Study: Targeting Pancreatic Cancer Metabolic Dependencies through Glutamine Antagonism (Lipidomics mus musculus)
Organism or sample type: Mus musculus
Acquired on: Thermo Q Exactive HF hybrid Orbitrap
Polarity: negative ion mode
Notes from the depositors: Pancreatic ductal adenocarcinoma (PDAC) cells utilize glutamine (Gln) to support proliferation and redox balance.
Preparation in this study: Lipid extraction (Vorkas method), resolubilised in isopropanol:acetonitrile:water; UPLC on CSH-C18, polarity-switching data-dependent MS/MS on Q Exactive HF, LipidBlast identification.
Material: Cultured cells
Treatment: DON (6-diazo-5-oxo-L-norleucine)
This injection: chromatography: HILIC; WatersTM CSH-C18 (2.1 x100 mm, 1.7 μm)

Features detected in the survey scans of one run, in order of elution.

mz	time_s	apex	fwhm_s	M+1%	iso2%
900.5291	851	3.1e4	6	-	-
483.3270	851	2.6e4	83	-	-
974.5327	851	1.5e4	6	-	-
882.5017	851	1.4e4	6	-	-
1020.7621	851	1.1e4	7	-	-
1049.7976	851	9.3e3	7	-	-
682.5115	851	8.9e3	6	-	-
374.9918	851	8.3e3	14	-	-
559.4395	851	6.2e3	11	-	-
762.5653	852	6.1e4	6	39	-
858.5844	852	4.7e4	6	-	-
433.2543	852	3.0e4	24	24	-
808.5473	852	2.8e4	14	-	-
864.6128	852	2.3e4	4	31	-
529.2729	852	1.4e4	43	-	-
440.9975	852	1.4e4	18	-	-
789.4764	852	1.3e4	16	-	-
912.4952	852	1.2e4	6	-	-
817.6434	852	8.9e3	8	-	-
507.1462	852	8.1e3	12	-	-
366.2702	854	4.5e4	65	-	-
896.6005	854	2.5e4	12	-	-
890.5495	854	1.2e4	7	-	-
748.4314	854	1.1e4	18	-	-
886.5771	854	1.1e4	7	-	-
423.2256	854	8.7e3	19	-	-
569.2294	854	8.7e3	9	-	-
695.5037	855	3.3e4	7	54	-
619.5531	855	3.1e4	7	-	-
937.6350	855	1.6e4	7	-	-
565.3476	855	1.0e4	15	-	-
840.6124	856	5.1e4	8	55	-
917.6130	856	4.6e4	7	53	-
857.6076	856	3.7e4	7	-	-
887.5753	856	3.3e4	7	-	-
535.5205	856	2.6e4	7	-	-
922.6155	856	2.0e4	7	35	-
861.5596	856	1.9e4	5	-	-
650.5083	856	1.7e4	18	-	-
729.5636	856	1.5e4	10	-	-
